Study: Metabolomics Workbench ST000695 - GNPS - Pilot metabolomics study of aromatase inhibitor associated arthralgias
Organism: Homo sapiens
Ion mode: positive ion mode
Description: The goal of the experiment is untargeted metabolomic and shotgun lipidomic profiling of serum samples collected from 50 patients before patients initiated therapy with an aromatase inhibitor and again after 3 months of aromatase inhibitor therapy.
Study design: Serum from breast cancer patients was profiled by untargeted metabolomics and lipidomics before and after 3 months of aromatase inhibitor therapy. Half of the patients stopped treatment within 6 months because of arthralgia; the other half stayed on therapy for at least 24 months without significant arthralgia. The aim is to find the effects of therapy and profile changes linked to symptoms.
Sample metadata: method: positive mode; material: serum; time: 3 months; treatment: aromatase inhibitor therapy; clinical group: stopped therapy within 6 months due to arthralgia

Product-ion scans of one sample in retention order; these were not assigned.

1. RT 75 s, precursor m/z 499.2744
        mz         RA
  482.3232        100
  482.3860        100
   59.0612         70
  177.1107         61

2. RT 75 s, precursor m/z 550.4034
        mz         RA
  533.2480        100
  550.4047         84
  119.0860         45
  477.1998         16
  477.1707         15
  449.1577         15
  195.0356         14
  541.8884         13
  119.0535         11
  427.3637          7
  145.1225          7
  393.2432          7
   59.0538          7
  490.2086          5
  159.1485          4
  219.1682          3
  265.0991          3
  103.0757          2

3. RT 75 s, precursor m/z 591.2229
        mz         RA
  195.0356        100
  116.9698          9
  134.9779          7
   59.0630          5
  532.2440          5
  104.1075          4
  532.2667          2
  152.9893          2

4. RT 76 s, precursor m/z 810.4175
        mz         RA
  397.1991        100
  616.1688         18
  263.1296          7
  414.2262          6
  810.4165          6
  793.5369          4
  207.1014          2

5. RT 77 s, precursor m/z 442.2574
        mz         RA
  397.2008        100
  442.2552         29
  263.1251         22
  119.0881          8
  425.3102          8
  207.1032          7
  133.0622          5
  135.0788          4
  199.1110          3
  107.0866          2
  171.1174          2

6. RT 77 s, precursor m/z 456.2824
        mz         RA
  456.2785        100
   59.0631         20
  156.1369         17
  439.2572          4
  397.1837          3
  119.0873          3
  398.2491          3
   60.0670          2
  375.3344          2
  313.2052          2
   98.0966          1
  403.3376          1
   97.0994          1
  159.1145          1

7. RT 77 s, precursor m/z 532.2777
        mz         RA
  532.2742        100
  473.2012         15
  104.1072          7
  515.3492          7
  515.3845          5
  497.3826          1
   86.0986          1
  184.0707          1
  177.1124          1
  133.0880          1

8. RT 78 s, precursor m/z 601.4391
        mz         RA
  601.4404        100
  592.9199         14
  584.4360          6
  147.1081          6
  133.0879          5
  566.4493          4
  274.2690          3
  159.1403          3
  175.1392          3
  292.7292          3
  145.1240          2
  205.1391          2
  115.1151          2
  103.0715          2
  191.1426          1
  161.1227          1
   59.0606          1
  481.1624          1
  173.1492          1

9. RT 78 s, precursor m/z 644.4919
        mz         RA
  644.4883        100
  582.2869         25
  584.2740         12
  526.2692          9
  544.4476          3
  115.1122          3
  173.1560          3
  343.2000          3
  274.2771          2
  217.1804          2
  115.0780          2
   59.0514          2
  275.2187          2
  230.2402          1
   89.0629          1
  173.1446          1
  627.4384          1
  459.2912          1
  415.2408          1
  159.1355          1
  345.2032          1
  289.2360          1
  177.1124          1
  115.1272          1

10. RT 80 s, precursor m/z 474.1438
        mz         RA
  433.1153        100
  474.1435         49
  417.0881         33
  439.3207         15
   59.0626          9
  457.2508          6
  253.0631          5
  457.3262          5
  254.9585          5
  451.1354          4
  175.1089          3
  377.0708          3
  133.0641          2
   60.0655          2

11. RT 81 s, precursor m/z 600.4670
        mz         RA
  600.4640        100
  479.1861         32
  542.3192         17
  540.2371         12
  583.4498         11
  570.2848          8
  583.4259          7
  483.2534          6
  497.1913          6
  503.1757          5
  415.2525          5
  159.1357          4
  583.3881          4
  173.1546          4
  221.1373          3
  101.0613          3
  551.3041          3
  558.2928          2
   59.0535          2
  115.1109          2
  161.1232          2
  133.0833          2
  415.2685          2
  361.2616          2
  450.9434          1
  547.4197          1
  104.1103          1
  406.1668          1

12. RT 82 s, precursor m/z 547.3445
        mz         RA
  547.3468        100
  184.0748         11
  529.3263          5
  186.0790          5
  185.0784          4
  529.3418          4
  104.1075          4
  465.2323          3
  361.2730          3
  545.5781          2
  544.3195          2
  232.9782          2
  427.0214          1
  526.3286          1
  105.1116          1
   86.1016          1

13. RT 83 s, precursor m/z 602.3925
        mz         RA
  544.3371        100
  184.0737         11
  602.3879         10
  526.3303          6
  104.1077          5
  542.3322          4
  544.3945          2

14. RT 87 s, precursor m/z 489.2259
        mz         RA
  489.2260        100
   59.0624         27
  416.2039          6
  249.1128          5
  133.0630          5
  105.0704          4
  472.2835          4
  429.1484          3
  472.3280          3
  134.0721          2
  250.1123          2
  135.0833          2
  119.0847          2
  310.1667          1
  292.1597          1
  472.3111          1
  120.0982          1
  141.0898          1
  120.0873          1
  472.2682          1
  415.2122          1

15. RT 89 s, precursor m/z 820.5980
        mz         RA
  820.5950        100
  542.3181         16
  635.3817         12
  518.3196          8
  133.0854          2
  483.2434          2
  803.5672          2
  177.1114          1
  459.2425          1
   89.0609          1
  591.3534          1
  309.1880          1
  221.1375          1

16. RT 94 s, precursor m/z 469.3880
        mz         RA
  469.3826        100
  415.3578         71
  433.3593         64
  433.3771         31
  349.1738         25
  291.2306         24
  416.3174         14
  283.1717         11
  451.3787         10
  409.1965          9
  433.3954          7
  415.3372          7
  275.2793          7
  367.3485          7
  331.3506          6
  307.2532          6
  167.1416          6
  161.1263          6
  133.0839          5
  133.1034          5
  191.1085          5
  409.1708          5
  367.3607          4
  345.2860          4
  397.3396          3
  223.2044          3
  452.3672          2
  405.3727          2

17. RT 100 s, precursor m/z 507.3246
        mz         RA
  496.3349        100
  507.3223         52
  459.2428         46
  184.0715         21
  478.3276         19
  104.1061         14
  195.0371          7
   86.0952          5
  462.2703          4
  313.2756          3
  477.7832          3
  498.3138          3
  462.2905          2
  195.0582          2

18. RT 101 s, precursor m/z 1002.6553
        mz         RA
 1002.6539        100
  991.6707         40
  496.3348         25
  518.3222          8
  478.3244          6
  534.2896          3
  184.0722          3
  510.3501          2
  599.4362          2
  754.9816          2
  459.2444          2
  748.2847          1
  104.1080          1
  992.6660          1
  998.9649          1
  988.5165          1

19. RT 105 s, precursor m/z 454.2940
        mz         RA
  454.2924        100
  313.2736         83
  436.2820         27
  393.2390          6
  282.2788          6

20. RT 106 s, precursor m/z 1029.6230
        mz         RA
 1029.6263        100
  534.2941         24
  496.3368         13
  497.3419         10
  475.2224          3
 1018.6841          2
  184.0725          1
  104.1072          1
  866.3950          1
  518.3189          1
  544.3349          1
  522.3459          1
 1026.2854          1
 1019.6864          1
  535.3055          1
 1017.6880          1

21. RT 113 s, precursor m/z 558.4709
        mz         RA
  281.2466        100
  523.4316         80
  317.2692         76
  558.4670         50
  299.2552         48
  505.4193         34
  263.2397         28
  541.4348         21
  207.1720         16
  469.3949         15
  225.1850         13
  195.0352         12
  541.2905         12
  189.1658         12
  245.2228         11
  261.1994         10
  415.2148         10
  253.2506          9
  119.0858          8
  541.4618          7
  123.1141          6
  111.1156          6
  373.2192          5
  363.2961          5
  109.1003          5
  541.3594          5
  395.3889          5
  161.1349          5

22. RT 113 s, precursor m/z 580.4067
        mz         RA
  522.3553        100
  184.0732         14
  580.4080         10
  504.3455          8

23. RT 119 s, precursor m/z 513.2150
        mz         RA
  457.1505        100
  513.2172         49
  195.0351          3
  232.9835          3
  250.9862          2
  319.1935          2

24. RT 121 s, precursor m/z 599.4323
        mz         RA
  319.1928        100
  599.4351         62
  337.2020         11
  526.2866         11
  219.1736          6
   59.0627          4
  539.2979          4
  364.1854          4
  470.2222          3
  435.1754          3
  179.1056          3
  195.0362          2
  581.4469          2
  346.1750          2
  597.5186          2

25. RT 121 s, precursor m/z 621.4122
        mz         RA
  621.4203        100
  522.3522         20
  341.1822          6
  184.0746          5
  427.0146          5
  563.4227          5
  576.1583          4
  341.1981          4
  497.0859          4
  497.1204          4
  561.3708          4
  504.3588          4
  502.2177          2
  427.3498          2
  104.1061          2
  541.4456          2
  517.1644          2
  505.2640          2
  505.2869          2
  523.3583          2
  561.2871          2
  561.1777          2
  585.4761          2
  561.3140          2
  319.1896          2
  458.1920          2
  585.3651          1
  579.3980          1

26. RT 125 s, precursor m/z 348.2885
        mz         RA
  348.2930        100
  113.0595         37
  331.2847         15
  235.1481          9
  331.2548          7
   69.0344          5

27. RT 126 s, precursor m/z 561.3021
        mz         RA
  561.3060        100
   59.0630         12
  232.9865          3
  502.2406          3
  464.4240          1
  520.1945          1
  440.9575          1
  104.1093          1
  281.1683          1

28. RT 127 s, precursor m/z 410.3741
        mz         RA
  410.3751        100
  149.0236         77
   59.0646         64
  393.2302         35
  261.1546         23
  167.0358         19
   71.0890          9
  291.1748          8
  115.0794          8
  133.1000          7
  113.1316          7
   57.0759          7
  279.1649          6
  216.1353          5
  121.0297          5
  175.1082          5
  393.2491          5
  115.0737          3
  393.2038          2
  393.3073          2

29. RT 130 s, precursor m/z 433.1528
        mz         RA
  433.1523        100
  377.0880         48
  321.0275         19
  335.1765         14
  223.0504         11
  279.1139          9
  271.2044          7
  215.1416          6
  244.9972          5
  147.0198          4
  147.1183          4
  416.2195          3
   57.0729          3
  243.1723          2
  213.1625          2
  151.0156          2
  205.0410          2
  241.0606          2
  318.1964          2
  159.0807          2
  326.7076          2
  193.0383          1
  119.0870          1

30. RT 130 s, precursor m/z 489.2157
        mz         RA
  377.0897        100
  433.1506         76
  489.2123         58
  321.0280         46
  147.0202         12
  241.0610          3
  175.0157          3
  335.1755          2
  117.0086          2

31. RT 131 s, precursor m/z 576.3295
        mz         RA
  576.3284        100
  531.2709         85
  119.0860         38
  263.1270         15
  397.1987         14
  133.0648          8
  411.1784          7
  307.1159          4
  235.1477          2

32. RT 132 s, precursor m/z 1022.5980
        mz         RA
  492.3418        100
  534.2720         12
 1022.6057         11
  433.1513          7

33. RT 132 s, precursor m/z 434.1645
        mz         RA
  378.0950        100
  336.1815         55
  322.0318         35
  272.2097         32
  321.0278         30
  280.1159         29
  377.0868         25
  224.0552         22
  216.1461         21
  223.0557         11
  244.9975          8
  147.0215          8
  327.2135          8
  399.3224          7
  160.0815          7
  147.1164          5
  318.6997          5
  206.0460          5
   89.0636          5
  117.0088          5
  241.0702          5
  194.0473          4
  279.1146          4
  267.1176          4
  164.1158          4
  159.0774          3
  148.1250          3
  175.0127          3

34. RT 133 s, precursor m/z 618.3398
        mz         RA
  618.3391        100
  531.2711         30
   88.0766          6
  119.0846          5
  411.1775          3
  337.2354          2
  133.0644          2
  397.2000          2
  263.1300          1
  119.0955          1
  177.1154          1

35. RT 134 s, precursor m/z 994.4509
        mz         RA
  489.2142        100
  994.4537         33
  433.1551         31
  506.2437         28
  377.0924         22
  921.3624          6
  977.4352          5
  865.3103          5
  865.2767          2

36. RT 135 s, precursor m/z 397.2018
        mz         RA
  397.2002        100
  119.0858         52
  315.1625         52
  296.1963         32
  149.0242         12
  295.1927         10
  356.1825         10
  314.2100          9
  172.9883          7
  158.9742          7
  356.2240          6
  135.0807          6
  133.0643          5
  356.2000          5
  380.3301          5
  352.3217          5
  171.1158          5
  175.0051          4
  333.1775          4
  313.2079          4
  111.0469          4
  277.0214          4
  197.1274          4
  380.2073          4
  157.1033          3
  105.0689          3
  337.2162          3
  198.1323          3

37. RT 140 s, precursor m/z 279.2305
        mz         RA
  201.0459        100
  149.0234         99
   98.9768         97
  158.9961         73
  159.0317         30
  219.0554         23
  279.2314         21
  173.0535         11
  177.0055         10
  205.0866          9
  219.0928          8
  219.0153          8
  177.0405          6
   95.0867          4
  116.9851          4
   54.9892          4
  133.0172          4
   77.0462          4
  171.0399          4
  109.0988          3
  171.0279          3
   57.0726          3
  121.0288          3
   55.0570          3
  153.0730          2
   67.0592          2
   93.0354          2

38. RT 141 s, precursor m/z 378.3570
        mz         RA
  378.3571        100
  151.0976         18
  279.0970         14
  325.2207         10
  361.2351          6
  361.3048          6
  333.2988          6
  318.1930          5
  360.2299          5
  324.2078          4
  318.7319          4
  361.2613          4
  122.9805          3
  268.1899          3
  151.1227          2
  257.9638          2
  255.2305          2
   73.0678          2
   89.0556          1

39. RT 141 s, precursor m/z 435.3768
        mz         RA
  435.3733        100
  417.3531         59
   59.0629         28
  279.2111         27
  165.0291         25
  418.2237         20
  295.1950         16
  339.2494         12
  195.0354          9
  135.1154          7
  418.3354          7
  375.1910          6
  228.9967          5
  120.0920          4

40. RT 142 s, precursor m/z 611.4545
        mz         RA
  295.1953        100
  551.4300         94
  576.4611         48
  594.4778         34
  313.2025         29
  558.4623         23
  611.4518         19
  355.2182         17
  540.4467          9
  279.2351          9
  569.4417          8
  404.3513          7
  296.2314          6
  594.3826          6
  280.2375          6
  403.3603          4
  551.2499          4
  278.2157          4
  392.3613          3
  354.2228          3
  277.2141          3
  297.2434          2
  295.2260          2
  260.2127          2
  390.3450          2
  374.3503          2

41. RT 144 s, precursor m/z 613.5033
        mz         RA
  578.4835        100
  596.4937         58
  560.4716         49
  436.3472         13
  279.2319         12
  280.2342         11
  406.3748         10
  392.3619          9
  316.2607          5
  542.4642          5
  391.3519          5
  298.2462          4
  315.2549          4
  297.2440          4
  405.3747          4
  281.2446          3
  559.4729          3
  435.3423          3
  376.3683          3
  422.3676          3
  418.3420          3
  282.2515          3
  185.1167          2
  264.2432          2
  394.3812          2

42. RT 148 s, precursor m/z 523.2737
        mz         RA
  523.2722        100
  403.2166         17
  184.0723         16
   59.0636         15
  505.3422          7
  505.4264          7
  506.3529          4
  104.1090          3
  505.4502          3
  235.1458          3
  185.0727          2
  195.0367          2
  331.1407          2
  421.2391          2
  279.2421          1
  327.1970          1
  421.2132          1
  463.2523          1

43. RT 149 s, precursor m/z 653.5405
        mz         RA
  653.5444        100
   59.0629         13
  636.2814          4
  580.2291          1
  373.1687          1
  459.3148          1
  636.3067          1
  524.3569          1
  184.0738          1
  651.4590          1
  459.2305          1
  371.2275          1
  547.3588          1
  525.3626          1

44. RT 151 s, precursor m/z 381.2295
        mz         RA
  321.2086        100
  339.2191         18
  381.2292         10
  340.1869          6

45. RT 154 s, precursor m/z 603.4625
        mz         RA
  321.2094        100
  603.4652         69
  339.2185         16

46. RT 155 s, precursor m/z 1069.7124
        mz         RA
 1069.7058        100
  504.3008         57
  546.3485         16
  525.3729          5
  546.3649          5
  547.3599          5
  504.2715          3
  461.2738          3
  524.3624          3
  443.2603          2
  963.6513          2
  605.3221          1
  461.2550          1

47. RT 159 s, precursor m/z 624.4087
        mz         RA
  624.4017        100
  562.3076         59
  506.2910         22
  607.4727         21
   59.0613         14
  571.4517         13
  526.2658         13
  503.2572         13
  259.0053         11
  580.3099         10
   59.0737          9
  184.0721          9
  291.1933          7
  589.4795          7
  571.4180          7
  203.1758          4
  165.0935          4
  104.1064          3

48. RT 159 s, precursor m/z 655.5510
        mz         RA
  638.3060        100
  582.2449         39
  581.2428         13
  526.1837         13
  525.1805          6
  637.3051          6
  393.0871          4
  337.0242          3
  394.0906          3
  639.3150          3
  470.1217          2

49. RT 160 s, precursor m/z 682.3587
        mz         RA
  682.3619        100
  637.3026         21
  581.2393         13
  525.1805          3
  582.2450          1
  393.0869          1
  526.1812          1
  337.0238          1
  638.3080          1

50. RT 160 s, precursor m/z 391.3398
        mz         RA
  195.1241        100
  149.0232         69
   89.0615         25
  177.1111         23
  133.0866         21
  355.2780         12
  167.0326          7
  207.0976          7
  195.0370          7
  356.1972          6
   71.0877          4
  328.2705          3

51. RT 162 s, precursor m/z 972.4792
        mz         RA
  637.3027        100
  654.3301         25
  581.2407         16
  972.4776         15
  638.3082          4
  525.1796          2
